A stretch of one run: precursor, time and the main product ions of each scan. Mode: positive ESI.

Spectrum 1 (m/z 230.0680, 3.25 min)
105.033:100 230.071:79 215.022:44 150.063:24 149.055:19 197.012:16 212.087:16 178.996:16 207.048:15 160.991:10 106.032:7 181.038:7 216.025:6 225.051:6

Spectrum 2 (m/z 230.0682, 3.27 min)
149.058:100 150.063:98 212.091:71 105.036:52 197.004:28 145.024:26 150.033:24 207.050:24 105.013:23 211.107:22 163.028:21 207.102:20 215.008:20 148.048:19

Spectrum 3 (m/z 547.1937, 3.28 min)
337.103:100 338.107:19 233.075:15

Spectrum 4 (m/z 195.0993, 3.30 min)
195.096:100 134.021:14 151.088:13 163.067:11 177.168:10 107.049:6

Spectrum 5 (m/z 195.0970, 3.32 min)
195.096:100 185.048:9 93.063:7 116.861:3

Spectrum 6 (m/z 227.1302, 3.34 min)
211.098:100 149.061:93 191.111:71 105.013:24 107.077:22 140.995:21 123.046:21 150.064:20 193.119:20 97.056:18 211.059:17 131.078:16 209.051:16 109.093:16

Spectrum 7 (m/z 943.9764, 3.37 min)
943.984:100 159.087:14 337.056:13 663.307:10 351.171:10 621.450:9 233.078:8 315.019:8 97.062:8 345.202:8 255.135:7 223.104:7 476.894:6 365.125:6

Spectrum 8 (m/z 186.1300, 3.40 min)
163.115:100 181.126:32 121.029:26 170.040:17 141.125:5

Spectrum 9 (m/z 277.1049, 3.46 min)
95.083:100 241.141:92 221.110:88 251.205:85 213.168:77 232.141:77 243.160:77 248.971:68 253.969:63 208.077:58 275.112:48 247.983:47 207.949:30

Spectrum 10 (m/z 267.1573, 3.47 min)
160.983:100 263.049:79 261.104:78 195.092:75 155.086:64 149.050:62 141.092:55 169.153:19

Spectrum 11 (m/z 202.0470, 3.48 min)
202.046:100 182.044:18 159.958:11 162.033:7

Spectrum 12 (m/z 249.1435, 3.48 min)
249.142:100 199.099:33 153.089:17 231.054:16 151.009:14 213.221:14 167.215:10 197.019:7

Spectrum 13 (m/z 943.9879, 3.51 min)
943.992:100 233.082:24 337.109:16 125.098:16 128.080:15 523.106:13 407.074:11 451.006:11 426.031:11 411.234:11 404.187:10 285.164:10 830.050:9 832.821:9

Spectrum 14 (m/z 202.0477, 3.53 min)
202.046:100 199.068:20 169.074:18 161.092:17 163.962:6

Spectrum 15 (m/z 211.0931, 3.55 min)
149.060:100 211.094:30 105.035:19 150.062:15 149.000:8 185.017:7 175.143:6 152.096:6 195.171:6 193.113:5 206.988:5 193.082:4 150.038:4

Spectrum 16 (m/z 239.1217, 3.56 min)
163.075:100 235.076:24 164.070:23 81.066:22 160.981:16 179.080:13 234.068:12 105.036:11 173.835:8 137.124:5

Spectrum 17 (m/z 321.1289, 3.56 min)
321.128:100 196.040:17 105.038:16 141.078:16 187.069:14 299.961:13 245.070:13 302.122:13 319.027:13 194.878:11 281.252:11 319.204:9 305.018:8

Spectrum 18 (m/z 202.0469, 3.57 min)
202.047:100 127.079:28 185.063:13 164.124:11

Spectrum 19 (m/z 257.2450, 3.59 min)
257.243:100 105.033:26 164.076:23 234.022:22 255.117:20 186.188:18 239.197:17 239.128:15 235.089:15 220.213:14 240.142:12 225.827:12 226.779:9

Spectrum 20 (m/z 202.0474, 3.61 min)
202.047:100 165.093:14

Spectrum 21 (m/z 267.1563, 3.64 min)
217.197:100 251.215:91 259.045:67 215.019:65 231.128:48 208.072:43

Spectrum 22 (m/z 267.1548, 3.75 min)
267.154:100 96.088:25 231.138:25 154.977:20 243.998:18 227.133:16 248.208:15 214.992:14 249.135:14 265.134:13 233.052:11 167.082:11 203.143:7 231.238:4

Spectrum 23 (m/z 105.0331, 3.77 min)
105.031:100

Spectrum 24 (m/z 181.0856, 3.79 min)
181.083:100 107.098:22 159.964:13 155.054:11 163.107:10

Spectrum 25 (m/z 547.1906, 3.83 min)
337.105:100 233.073:17 338.108:16 337.035:9 339.113:3 424.969:3

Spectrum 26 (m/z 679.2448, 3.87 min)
365.135:100 337.102:63 366.140:16 338.103:11 367.131:5

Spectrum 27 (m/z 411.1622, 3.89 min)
351.140:100 149.094:41 177.135:26 239.180:25 391.198:24 131.084:24 130.089:22 246.879:22 296.192:21 263.133:19 279.160:19 296.797:19 311.090:19 168.861:19

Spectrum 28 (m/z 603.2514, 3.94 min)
365.130:100 261.107:24 366.131:18 337.106:11 339.215:11 367.151:9 471.180:5 366.072:4 541.268:4 593.199:4 338.098:4 215.031:4 243.086:4 221.031:4

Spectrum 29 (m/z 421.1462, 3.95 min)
421.147:100 402.140:4 269.173:4 419.241:4 240.129:4 199.009:3 81.073:3 389.095:3 216.004:3 322.085:3 107.074:3 367.219:3 195.090:2 419.198:2

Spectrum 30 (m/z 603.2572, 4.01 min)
365.135:100 261.108:30 366.134:21 262.117:5 367.145:4 366.078:3 367.107:3

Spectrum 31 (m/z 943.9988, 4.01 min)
315.104:100 178.064:99 275.024:84 373.018:73 928.999:69 91.055:67 169.101:67 170.083:67 197.136:67 181.122:65 703.149:65 734.403:65 483.272:63 434.164:62

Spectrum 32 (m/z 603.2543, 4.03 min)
365.135:100 261.114:22 366.139:16 261.083:7 367.141:6 262.117:5 310.128:3

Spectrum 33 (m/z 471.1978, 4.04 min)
261.108:100 233.079:30 233.049:21 262.115:21 261.054:9 263.107:9 469.212:8 301.101:7 225.105:7 327.142:6 164.129:6 453.040:6 313.048:5 351.184:5

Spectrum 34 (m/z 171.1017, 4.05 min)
171.098:100 107.088:45 135.069:12 135.090:5

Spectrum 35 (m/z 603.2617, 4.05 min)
365.135:100 366.142:31 261.106:14 365.044:8 366.092:7 262.114:5 337.120:5 385.142:4 167.105:4 337.198:4 285.106:3 360.212:3

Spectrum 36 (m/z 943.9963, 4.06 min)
943.985:100 605.203:14 557.358:13 96.088:11 448.057:10 365.133:10 205.114:10 337.091:10 340.089:10 293.177:9 558.916:9 337.212:9 304.147:8 373.241:8

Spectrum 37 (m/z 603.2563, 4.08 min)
365.132:100 261.109:41 366.139:28 262.114:11 367.132:5 365.056:4

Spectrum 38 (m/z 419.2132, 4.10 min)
401.214:100 213.117:48 227.129:41 261.107:26 231.117:24 383.209:23 417.246:20 383.171:19 245.137:17 143.086:16 355.131:16 399.229:15 402.209:15 399.190:14

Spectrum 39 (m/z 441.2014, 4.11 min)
233.078:100 397.164:59 205.093:52 172.095:38 181.024:37 325.195:35 422.275:34 399.065:32 178.981:31 439.258:31 187.111:29 261.115:28 385.161:25 405.811:23

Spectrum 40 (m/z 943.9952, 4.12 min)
944.004:100 227.142:22 551.328:20 175.060:18 765.349:17 185.992:17 361.208:17 95.052:17 105.073:17 551.211:15 255.119:15 263.139:14 183.080:14 365.135:14

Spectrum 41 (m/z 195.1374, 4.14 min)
195.135:100 177.123:37 149.135:34 107.088:22 111.081:21 135.112:21 167.153:13 113.056:12 95.087:12 159.119:10 133.099:9 171.040:9 117.068:9 137.115:8

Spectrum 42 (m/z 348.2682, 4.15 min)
213.148:100 295.233:85 173.119:61 233.096:49 287.124:48 107.085:46 277.212:39 93.061:38 220.109:37 181.115:36 195.139:36 295.201:36 249.047:35 105.029:34

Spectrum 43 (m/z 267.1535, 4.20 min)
267.157:100 111.123:20 208.005:19 133.098:17 226.003:16 211.123:13 208.130:8 239.095:8

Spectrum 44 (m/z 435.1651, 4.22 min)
435.161:100 377.163:3 433.201:3 151.117:2 233.054:2 235.137:2 117.073:2 261.093:2 241.012:2 177.043:2 98.108:2 247.172:2 304.107:2 236.126:2

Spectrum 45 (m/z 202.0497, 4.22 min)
95.084:100 106.046:89 161.087:62 174.050:47

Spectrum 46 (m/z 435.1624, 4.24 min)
435.162:100 377.153:6 235.125:5 235.087:4 236.119:4 175.113:3 176.103:3 201.167:3 433.209:3 433.338:2 219.096:2 258.131:2 296.164:2 233.060:2

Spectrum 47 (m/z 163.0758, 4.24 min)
105.032:100 106.035:39

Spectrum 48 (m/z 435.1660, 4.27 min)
245.134:100 227.120:37 415.228:36 397.214:22 189.113:21 377.155:15 171.097:14 97.105:11 235.126:11 246.150:10 247.152:10 246.133:9 245.085:9 416.225:9

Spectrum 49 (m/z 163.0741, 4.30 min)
163.078:100 105.036:47 137.080:9

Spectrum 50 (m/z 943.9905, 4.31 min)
943.984:100 253.148:19 325.193:15 337.111:14 605.298:14 249.031:13 403.211:13 553.975:13 225.133:12 245.159:12 447.073:12 91.058:12 381.176:12 859.286:12

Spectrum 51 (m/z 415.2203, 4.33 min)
179.003:100 380.263:91 125.102:88 212.133:87 293.200:84 295.190:74 235.125:73 398.251:73 337.226:71 183.142:69 261.107:66 233.112:65 297.157:65 97.103:61

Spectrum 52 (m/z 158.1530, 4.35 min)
158.152:100 74.921:7

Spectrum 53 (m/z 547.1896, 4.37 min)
337.101:100 338.104:22 233.076:16 365.128:5 327.030:4 339.093:4 149.065:4 453.973:4 177.955:3 329.195:3 171.069:3 433.946:3

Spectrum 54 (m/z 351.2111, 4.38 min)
351.209:100 349.203:14 333.313:13 335.226:13 229.075:12 252.119:9 211.046:9 287.146:8 195.094:8 305.158:7 198.117:6 151.093:6 286.068:6 315.201:5

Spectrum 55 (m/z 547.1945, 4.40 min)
337.102:100 338.107:22 233.077:19 337.022:6 545.236:5 231.059:5 234.085:4 339.100:4 365.130:3 336.985:3 113.061:3 389.050:3

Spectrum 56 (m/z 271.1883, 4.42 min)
271.184:100 195.143:19 187.103:12 161.955:11 234.072:11 229.176:11 235.192:9 269.144:7 213.157:6 254.252:4

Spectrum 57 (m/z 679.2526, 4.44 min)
365.133:100 337.103:51 366.136:25 338.109:12 367.119:7

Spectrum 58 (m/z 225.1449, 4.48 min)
200.970:100 139.109:91 167.063:84 137.061:77 210.118:68 203.039:59 209.116:49 207.091:40 209.242:24 185.094:15

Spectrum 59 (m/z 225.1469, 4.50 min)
225.148:100 192.119:11 210.092:11 106.039:10 207.122:10 109.104:6

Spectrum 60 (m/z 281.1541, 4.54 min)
281.155:100 147.075:31 97.107:29 265.226:28 211.075:27 123.047:26 91.055:25 136.088:25 223.034:23 189.164:22 127.115:21 197.060:21 177.124:19 152.069:18

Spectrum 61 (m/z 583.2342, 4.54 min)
337.102:100 523.218:86 267.159:81 403.154:70 267.126:68 261.124:66 201.111:64 338.100:63 305.123:54 355.012:54 463.185:50 565.219:47 436.249:46 581.201:46

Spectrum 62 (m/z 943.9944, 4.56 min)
943.999:100 185.110:27 177.095:24 313.177:20 337.103:20 368.210:20 297.150:19 209.156:18 99.052:17 193.117:17 364.227:16 837.516:16 147.123:15 365.137:15

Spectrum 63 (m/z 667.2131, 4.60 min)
353.098:100 337.105:52 354.100:25 338.107:14 355.098:4 353.021:3

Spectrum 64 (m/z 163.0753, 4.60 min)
163.076:100 135.071:19

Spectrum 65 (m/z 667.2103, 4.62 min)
353.098:100 337.100:49 354.094:21 338.107:14 355.285:9 207.120:8 355.099:7 351.115:7 335.225:7 351.216:7 353.028:6 349.169:6 371.063:6 365.127:6

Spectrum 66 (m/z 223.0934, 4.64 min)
177.053:100 223.092:52 149.016:42 178.052:23 213.971:18 150.009:14 207.134:13 150.034:12 161.054:10 216.973:10 177.893:4

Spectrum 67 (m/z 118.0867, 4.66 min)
118.085:100 117.056:32 118.113:28

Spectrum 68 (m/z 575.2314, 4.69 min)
337.101:100 365.132:58 261.109:54 366.142:26 338.106:19 337.041:19 270.075:11 398.255:10 262.100:9 259.106:8 337.001:8 483.078:8 353.075:8 234.076:7

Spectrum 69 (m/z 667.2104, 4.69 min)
337.100:100 353.096:94 354.104:22 338.105:21 609.245:14 353.194:7 227.139:6 355.111:6 549.238:5 142.076:5 550.229:5 247.080:4 337.022:4 467.240:4

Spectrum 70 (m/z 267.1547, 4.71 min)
137.136:100 97.103:94 208.139:80 83.091:79 99.077:73 184.836:65 168.069:63 223.219:62 121.021:58 249.184:54 263.069:42 233.091:33 239.871:28 215.003:27

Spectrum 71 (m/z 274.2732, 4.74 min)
258.060:100 163.141:94 211.106:94 255.157:92 240.837:83

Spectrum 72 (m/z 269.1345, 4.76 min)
269.131:100 152.060:14 225.234:14 251.221:11 161.979:11 128.113:11 265.014:8 250.148:8 191.187:5 247.076:5 267.184:4

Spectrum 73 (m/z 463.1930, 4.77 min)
463.189:100 347.114:26 267.125:12 262.100:11 251.127:9 238.053:9 245.063:9 348.100:8 233.081:8 233.057:7 255.086:7 223.093:7 439.953:7 250.105:6

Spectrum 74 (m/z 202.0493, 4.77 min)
187.966:100 188.114:96 142.026:78 178.998:70 103.077:66

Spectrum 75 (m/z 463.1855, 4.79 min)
463.192:100 243.079:11 338.110:7 135.122:5 303.195:5 461.274:5 273.161:5 213.998:5 277.170:4 271.171:4 397.090:4 257.066:3 387.190:3 460.320:3

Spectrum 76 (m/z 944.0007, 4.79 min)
263.135:100 203.102:99 629.042:89 366.877:77 637.276:74 481.209:73 513.333:71 187.107:70 893.952:70 403.219:68 301.037:66 523.277:63 663.389:63 167.087:60

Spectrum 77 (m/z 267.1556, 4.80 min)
267.154:100 245.055:23 249.150:22 135.077:17 207.066:13 231.126:13 263.077:12 113.965:12 247.251:11 163.064:11 265.268:9 213.066:9 233.227:9 251.184:8

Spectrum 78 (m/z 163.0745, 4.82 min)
163.073:100 105.036:30 99.899:14 91.054:14

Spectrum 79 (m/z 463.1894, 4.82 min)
463.191:100 233.080:22 151.081:16 217.047:15 285.043:14 261.090:12 273.099:12 269.174:11 399.283:11 445.236:11 460.274:11 243.085:11 307.187:11 288.162:10

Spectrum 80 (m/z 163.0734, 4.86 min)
163.072:100 105.035:93 106.042:16 105.265:7

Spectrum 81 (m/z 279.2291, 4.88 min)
127.105:100 139.076:88 181.117:81 137.133:72 128.118:71 243.219:67 91.049:63 115.089:60 233.228:59 173.123:57 277.143:53 115.052:49 175.107:49 263.097:47

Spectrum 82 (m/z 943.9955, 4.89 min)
191.104:100 735.135:69 205.109:61 217.080:56 635.216:52 250.160:44 635.356:42 645.299:42 613.206:39 247.128:39 559.350:36 337.070:35 912.541:34 567.273:32

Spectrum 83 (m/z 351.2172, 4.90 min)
249.146:100 163.085:92 293.124:66 173.123:54 303.198:54 333.240:51 295.202:49 335.172:49 222.057:47 213.222:14

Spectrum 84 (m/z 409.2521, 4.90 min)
409.253:100 407.236:19 113.043:16 340.227:15 357.230:15 373.178:14 167.094:13 353.215:13 309.181:13 407.052:13 375.273:12 351.144:11 265.129:11 288.208:11

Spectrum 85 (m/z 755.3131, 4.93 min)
695.290:100 696.300:68 395.171:54 365.141:53 635.264:52 575.242:49 253.158:43 515.237:43 169.102:42 256.133:37 265.933:36 313.173:35 443.137:32 250.145:30

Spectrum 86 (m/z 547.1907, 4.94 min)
337.102:100 338.102:32 233.078:23 338.042:11 233.053:9 234.073:7 233.006:7 545.167:6 262.097:5 223.077:5 309.151:4 338.661:4 217.149:4 336.180:4

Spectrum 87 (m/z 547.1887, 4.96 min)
337.105:100 338.106:15 233.083:12 339.112:6 279.819:4 261.103:4 293.091:4 338.185:3 425.178:3

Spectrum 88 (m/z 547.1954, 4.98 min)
337.100:100 233.078:20 338.097:14 307.098:5 545.327:4 335.211:4 365.103:4 525.158:3 483.988:3

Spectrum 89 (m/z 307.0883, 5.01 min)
307.087:100 283.011:13 206.984:11 143.109:9 149.052:9 291.185:9 219.928:8 263.203:7 305.163:6 289.176:4 214.828:3

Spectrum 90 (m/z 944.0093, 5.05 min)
944.000:100 511.323:12 685.426:10 179.091:10 283.086:10 341.074:9 752.895:9 233.073:9 551.056:8 886.975:8 248.186:8 347.228:8 552.376:7 389.036:7

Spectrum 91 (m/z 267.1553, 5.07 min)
267.157:100 233.226:13 183.141:11 233.183:11 263.078:11 241.073:9 209.930:5

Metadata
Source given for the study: environmental samples
Instrument: maXis
Study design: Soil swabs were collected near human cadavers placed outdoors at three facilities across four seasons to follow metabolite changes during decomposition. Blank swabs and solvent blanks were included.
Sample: method: reverse phase C18, positive ESI, maXis II; material: soil swab near human cadaver; setting: temperate forest facility; treatment: cadaver decomposition
Project: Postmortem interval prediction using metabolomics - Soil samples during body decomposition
